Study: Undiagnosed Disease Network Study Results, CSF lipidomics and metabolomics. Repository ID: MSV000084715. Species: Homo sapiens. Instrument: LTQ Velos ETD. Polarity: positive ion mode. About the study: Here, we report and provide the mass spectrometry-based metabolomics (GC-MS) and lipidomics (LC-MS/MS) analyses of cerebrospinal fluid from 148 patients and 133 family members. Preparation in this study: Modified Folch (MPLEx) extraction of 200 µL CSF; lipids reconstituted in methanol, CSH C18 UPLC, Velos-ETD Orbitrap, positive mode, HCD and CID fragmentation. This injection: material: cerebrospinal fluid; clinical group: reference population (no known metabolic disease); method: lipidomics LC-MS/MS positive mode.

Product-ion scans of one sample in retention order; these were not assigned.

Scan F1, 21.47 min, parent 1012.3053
147.0659;6
149.0449;16
207.0328;5
221.0846;10
223.0642;13
225.0431;14
237.0797;71
266.9991;23
281.0518;41
285.0102;33
299.0618;23
311.0985;4
341.0182;57
355.0704;100
359.0294;35
371.1046;3
415.0370;9
429.0894;11

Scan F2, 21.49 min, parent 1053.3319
224.2014;18
607.0976;22
685.3665;21
710.5513;20
719.2972;40
728.7788;18
737.5386;26
768.5830;24
806.4473;24
826.8869;24
870.0695;35
877.6908;31
890.9786;22
906.9060;31
919.6265;25
922.8549;31
930.4533;22
936.1813;20
937.3040;26
965.1016;52
967.6031;22
968.5343;100
972.3914;20
980.6000;27
991.1555;21
992.8581;34
994.6164;37
995.5198;62
997.5799;22
1002.6986;44
1009.5750;43
1010.2283;23
1011.1830;27
1017.4818;50
1034.5092;50
1035.4944;63

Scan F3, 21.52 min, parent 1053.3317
655.9930;41
728.5015;20
745.0773;17
768.6764;53
773.1386;46
793.4171;8
813.7107;46
861.6022;26
867.6782;48
893.2382;16
895.7984;28
970.5472;100
971.1715;54
979.5134;12
992.7828;41
997.1910;21
1005.1171;17
1015.7663;62
1019.4699;16
1022.9632;42
1037.1857;17
1038.4468;68

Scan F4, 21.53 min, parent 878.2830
163.0614;3
237.0799;100
311.0995;6
820.5256;5

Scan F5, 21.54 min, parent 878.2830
237.1466;19
607.1879;5
828.6866;18
829.3333;100

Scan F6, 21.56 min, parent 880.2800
163.0607;4
223.0640;3
237.0797;100
238.0803;25
239.0761;22
311.0986;5

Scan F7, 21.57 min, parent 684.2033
147.0660;10
149.0452;28
207.0328;9
221.0849;43
223.0642;6
225.0434;25
239.0956;11
266.9996;11
281.0518;19
285.0104;18
299.0623;11
324.9871;3
341.0186;100
355.0706;55
359.0293;61
400.9854;17
418.9962;4
429.0897;26
475.0045;6

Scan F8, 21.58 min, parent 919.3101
365.9277;9
492.4930;18
513.1677;9
567.1409;10
629.3257;15
637.2941;9
669.1308;17
701.5541;8
733.5479;11
734.4870;14
735.8164;16
749.5171;8
757.3538;10
767.5363;14
776.9900;12
793.9357;10
794.9413;8
798.6400;13
818.6706;22
822.7012;11
831.2632;30
833.7056;28
834.7239;66
836.8062;20
844.6088;14
858.6405;35
859.8140;38
860.7950;100
861.7441;77
870.4187;11
875.5220;14
882.7582;9
883.8377;16
900.6081;24
901.4518;25
902.6110;16

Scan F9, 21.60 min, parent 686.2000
147.0661;14
149.0451;41
151.0415;7
207.0323;13
221.0846;60
222.0849;16
223.0800;20
225.0433;37
226.0443;7
227.0393;10
239.0953;16
241.0922;5
266.9991;11
281.0515;19
282.0527;8
283.0484;11
285.0099;16
286.0100;6
287.0077;9
299.0620;9
341.0182;90
342.0189;48
343.0160;100
355.0704;52
356.0711;30
357.0682;58
359.0292;53
360.0297;30
361.0266;62
400.9849;9
401.9879;6
402.9834;19
429.0892;20
430.0888;17
431.0874;44
477.0016;10

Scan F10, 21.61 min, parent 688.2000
147.0661;14
149.0451;42
151.0418;20
207.0328;10
221.0848;43
222.0850;21
223.0807;35
225.0438;27
226.0444;12
227.0394;18
239.0952;10
268.9954;10
282.0523;10
283.0491;18
285.0099;11
287.0074;19
301.0596;12
341.0181;36
342.0189;39
343.0163;100
344.0166;45
345.0137;41
355.0704;22
356.0708;20
357.0685;55
358.0684;25
359.0357;24
360.0294;22
361.0270;67
362.0266;28
363.0238;24
402.9825;18
404.9815;11
431.0868;24
432.0869;16
433.0855;18

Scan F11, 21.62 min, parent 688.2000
221.1038;3
341.0580;5
342.0032;4
343.0012;14
343.9943;3
345.0086;7
355.0852;6
356.1690;7
357.0702;18
358.1568;8
359.0692;10
429.1051;13
430.1165;25
431.1075;100
432.0861;56
433.0717;82
447.2342;4
671.1460;5

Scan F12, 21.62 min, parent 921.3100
369.3043;8
492.4636;6
507.4684;12
543.2750;4
554.7955;6
555.4543;4
589.3364;11
593.0920;4
614.7447;5
617.2565;5
621.4201;6
636.5166;11
746.8474;4
747.4563;7
755.3120;8
781.5095;4
783.6808;4
785.6000;7
801.7606;6
814.4786;12
820.7625;4
824.0324;7
833.2352;5
835.6121;35
836.6960;28
847.2380;4
858.6650;8
860.6658;100
861.6068;94
862.5406;31
863.3574;21
871.6806;5
885.9890;8
887.8535;5
902.6523;16
903.7919;12

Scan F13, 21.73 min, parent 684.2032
147.0658;9
149.0450;26
207.0325;10
221.0847;43
223.0641;5
225.0431;27
239.0955;10
266.9991;10
281.0515;17
285.0102;15
299.0618;11
341.0183;100
355.0703;63
359.0291;60
400.9849;15
415.0362;3
418.9958;4
429.0893;36
475.0041;7

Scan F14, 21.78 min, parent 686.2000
147.0658;18
149.0450;46
150.0445;9
184.0697;8
207.0331;11
221.0844;64
222.0848;15
223.0805;22
225.0427;37
227.0401;9
239.0955;12
267.0019;9
268.9935;7
281.0515;20
283.0501;9
285.0100;18
286.0123;7
287.0071;12
299.0602;15
301.0623;7
341.0179;87
342.0189;54
343.0158;100
355.0707;52
356.0707;32
357.0685;63
359.0301;48
360.0291;30
361.0264;60
401.9850;10
402.9837;22
429.0905;18
430.0886;15
431.0876;45
477.0027;11
668.4386;12

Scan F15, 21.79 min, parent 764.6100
184.0504;100
185.0321;26
186.0407;8

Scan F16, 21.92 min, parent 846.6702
183.9800;8
504.4241;28
506.4493;3
787.6759;12
788.6420;100
810.5935;15
811.6462;12
812.8145;3
817.4407;5
829.6664;3

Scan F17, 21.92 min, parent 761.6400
184.0285;100
185.0244;22
186.0222;4
742.6309;11
743.6522;8

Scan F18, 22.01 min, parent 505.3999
211.1053;2
237.1985;3
253.1850;5
265.3275;2
277.1513;2
301.2914;3
322.3598;2
329.3681;2
333.2000;3
343.1151;3
353.2162;2
360.8189;3
364.2743;3
375.3396;3
381.2264;2
391.3636;3
405.3788;5
407.2211;8
408.2740;7
416.6909;2
428.6549;3
431.1659;2
445.3457;8
446.4165;7
447.3735;36
469.3109;6
470.4118;3
475.1133;4
482.5909;2
487.4612;27
488.4090;12
489.5310;3
491.9260;2
496.4141;4
497.1909;12
505.4069;100

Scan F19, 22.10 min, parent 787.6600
184.0120;100
185.1037;27
185.9968;10
769.7063;23

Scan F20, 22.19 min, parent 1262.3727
613.2632;19
662.2031;20
833.7709;25
893.7631;18
963.2717;29
985.4382;17
992.9155;18
1003.2644;28
1008.6422;14
1029.7019;15
1041.2491;32
1066.3408;28
1069.1864;16
1073.6869;38
1087.1389;19
1101.1465;14
1124.4286;20
1134.6261;27
1143.7091;16
1145.3480;15
1152.8998;26
1160.5233;15
1173.2754;71
1175.0820;100
1177.7686;23
1178.7374;79
1198.1116;37
1200.8837;23
1203.9651;25
1204.8284;34
1206.1016;43
1210.0674;15
1215.9246;38
1224.0509;16
1245.4327;86
1246.0460;71

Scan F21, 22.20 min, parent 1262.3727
336.1617;29
515.1764;16
635.3392;40
682.9042;47
701.2362;46
783.8121;43
791.8039;29
808.8250;26
833.9285;24
838.6603;15
843.7737;45
872.7441;53
913.9685;15
942.7799;29
1026.2087;17
1101.8385;19
1114.4580;20
1144.7224;32
1146.9054;56
1171.9562;24
1174.2847;90
1177.0233;17
1178.0355;62
1198.6678;20
1200.0267;20
1202.4761;44
1203.9634;46
1204.7776;70
1215.2642;61
1217.9540;34
1224.6119;15
1228.0382;21
1231.8977;18
1243.9244;100
1244.6366;29
1251.9684;24

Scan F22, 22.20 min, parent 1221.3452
266.9502;5
280.7921;9
346.0858;6
355.1720;24
356.0966;29
356.9610;20
429.1909;17
431.4144;14
505.1849;10
506.3756;13
578.2479;8
602.8008;15
755.7781;7
812.9128;5
860.8610;10
884.8207;12
887.5687;8
964.8589;13
971.0551;19
1104.8717;8
1107.9772;8
1119.6162;8
1126.5465;6
1137.2753;20
1137.9452;8
1162.9408;10
1163.9005;25
1170.2050;16
1177.8757;9
1178.8663;9
1180.1254;11
1186.1206;33
1187.3002;100
1194.1953;12
1199.8652;12
1204.4891;32

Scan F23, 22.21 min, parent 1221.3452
282.1660;22
297.1066;21
298.9372;10
341.3355;9
342.0359;11
356.0609;15
429.0853;39
504.3087;9
577.3439;9
578.3491;20
596.3126;9
651.1995;10
861.1711;11
872.4092;10
884.5966;9
887.0154;8
933.3533;8
1024.6770;13
1066.6549;15
1103.6406;10
1115.8665;14
1136.3926;17
1138.8186;12
1139.7677;22
1145.7827;10
1160.8112;14
1162.7621;10
1163.8036;26
1177.3868;10
1185.6294;66
1186.2715;100
1186.9709;10
1187.9943;9
1202.4457;14
1203.1740;39
1203.8684;9

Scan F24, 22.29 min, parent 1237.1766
1026.1128;3
1027.1311;9
1099.3430;4
1100.1541;6
1101.1501;34
1115.1443;36
1130.5363;15
1131.1946;42
1152.7197;4
1189.0649;100
1202.4049;12
1203.1478;43
1204.4054;5
1205.2305;19
1220.2788;17
1221.1176;51

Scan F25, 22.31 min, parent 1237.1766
938.2082;3
1026.2075;9
1099.1322;4
1100.1417;39
1113.2133;7
1114.1766;29
1115.9812;4
1129.4307;16
1130.2424;35
1151.8691;5
1178.2372;3
1188.0809;100
1200.5244;3
1201.9795;50
1203.9292;19
1218.9957;7
1220.0586;51
1220.7217;6

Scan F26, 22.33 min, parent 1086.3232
249.1044;5
267.1286;5
355.2811;11
428.4041;12
429.1160;12
430.1585;19
503.2324;13
504.1886;6
518.2559;11
564.2560;5
576.9288;21
583.7771;24
622.7249;15
653.4416;8
677.7301;3
699.4500;11
705.4869;13
794.6685;12
816.3652;11
830.5963;9
964.0259;7
964.8438;23
986.7385;24
1001.8860;3
1002.6862;33
1009.2190;21
1026.6985;14
1029.9351;24
1035.1930;13
1036.8823;15
1038.3556;100
1041.9412;21
1051.5266;52
1052.2157;32
1067.7179;14
1069.6296;10

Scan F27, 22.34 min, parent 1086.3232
265.1305;10
341.0205;9
355.1921;49
371.0049;17
374.6998;10
445.1943;16
722.1283;24
737.7249;9
746.3039;15
773.4146;8
783.2004;7
789.6726;9
864.6713;14
887.7900;8
894.8038;15
898.4205;18
900.2792;14
904.7493;20
923.7574;30
927.3845;23
944.0540;9
959.8015;21
965.1198;13
970.8134;8
1000.6987;10
1001.6523;13
1023.7174;14
1026.8568;27
1027.7646;19
1028.7308;68
1035.2583;8
1037.0670;100
1050.6819;23
1051.4253;52
1068.0084;51
1068.8783;17

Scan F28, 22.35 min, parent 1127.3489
706.7439;11
781.5247;9
798.8779;5
807.8636;10
808.9798;7
812.3668;26
828.6946;17
834.7705;15
876.2661;10
878.0777;20
965.9707;4
988.4954;13
1016.3892;30
1035.3337;22
1038.7533;20
1050.5403;58
1060.6755;9
1070.4879;100
1074.8735;12
1075.8790;19
1078.2113;28
1085.2340;4
1090.9963;19
1092.7883;10
1108.0394;33
1109.6541;45
1110.8563;48

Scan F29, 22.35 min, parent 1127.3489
509.7496;17
522.4293;26
597.4864;27
666.2247;24
707.5536;36
767.5377;100
779.7703;27
791.6498;27
798.6370;47
806.6855;79
807.8553;98
826.5214;48
845.4244;21
851.5958;41
873.5898;19
877.3492;26
957.3899;81
965.6565;32
977.2186;20
1024.7106;21
1038.8743;68
1042.7592;91
1069.1600;39
1069.9087;80
1070.9617;38
1075.0122;31
1076.9774;66
1081.3453;18
1085.9274;20
1089.8552;24
1091.0229;20
1091.6389;49
1098.5730;64
1109.2089;63
1110.1398;45
1111.1118;53

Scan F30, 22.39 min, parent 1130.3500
335.2596;20
463.0778;38
479.1992;34
481.1567;100
505.0596;70
581.7805;26
619.4781;31
671.4314;19
717.5885;21
723.6727;31
747.1763;28
752.1589;20
809.6246;33
810.6137;47
818.5104;53
851.8387;42
852.5929;32
884.3096;40
965.9709;20
976.8930;38
992.6017;36
1011.7041;22
1014.5065;21
1018.4318;30
1042.2791;26
1045.6562;98
1070.8997;22
1072.7101;52
1073.4696;29
1074.7559;29
1084.7960;26
1094.6190;65
1111.9042;65
1112.7509;77
1114.3057;24
1120.4719;20

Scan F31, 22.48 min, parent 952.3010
237.1398;19
607.1991;4
681.2125;8
902.3795;17
903.3077;100
903.9647;5

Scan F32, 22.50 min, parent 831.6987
184.0518;100
813.7305;14

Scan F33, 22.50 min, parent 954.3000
163.0609;6
207.0692;3
223.0645;5
237.0800;100
238.0804;38
239.0767;26
240.0774;3
311.0988;6
312.0999;3

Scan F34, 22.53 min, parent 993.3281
220.9558;5
727.8155;3
795.6533;4
807.6852;3
832.1608;10
862.5314;3
875.8491;5
905.9471;100
906.6786;7
908.4508;6
909.6326;11
934.8546;7
935.7033;5
936.6193;3
937.6830;6
955.0047;7
975.7258;4
977.0485;8

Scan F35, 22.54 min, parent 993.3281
623.3132;4
697.0645;3
742.8173;4
795.6319;4
796.6047;5
817.1072;5
822.8176;4
823.6915;3
831.2186;18
905.0372;100
907.7006;8
908.6270;5
932.6464;6
933.6438;11
934.5865;12
935.5715;7
957.1563;6
974.9697;4
975.8044;6

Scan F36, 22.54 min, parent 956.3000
163.0606;5
223.0635;4
237.0797;100
238.0803;41
239.0763;50
240.0776;10
311.0979;3
313.0964;4

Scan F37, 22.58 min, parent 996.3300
361.2706;4
374.2755;16
473.2248;4
481.3926;4
728.5767;10
741.5610;11
742.5361;49
743.4870;8
770.5995;5
795.0615;5
795.9420;9
797.3888;6
799.6384;7
808.7232;5
833.2388;9
834.0378;15
852.5419;7
853.7320;4
854.6980;5
869.3301;5
880.5666;13
881.3481;5
906.8901;18
908.0545;100
909.3120;5
910.9095;13
911.6490;12
922.7426;5
935.7292;6
936.5703;9
937.7672;5
938.6898;10
959.7767;9
977.6378;14
978.6578;15
979.5722;4

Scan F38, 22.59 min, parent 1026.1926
772.5939;5
773.5277;9
905.2371;4
906.0886;18
993.3367;16
994.1631;100
1010.0441;25

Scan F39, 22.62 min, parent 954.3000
163.0605;4
223.0642;5
237.0796;100
238.0802;23
239.0758;19
311.0981;5

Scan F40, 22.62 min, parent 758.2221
147.0663;21
149.0454;61
167.0560;6
207.0331;11
221.0852;50
222.0856;5
223.0646;4
225.0437;27
239.0959;12
267.0000;8
281.0522;100
282.0526;15
285.0106;13
299.0627;57
300.0631;8
326.9669;14
341.0190;70
342.0196;13
344.9775;16
355.0712;38
356.0719;7
359.0299;43
360.0302;7
400.9859;5
415.0384;46
416.0392;11
429.0902;11
475.0053;6
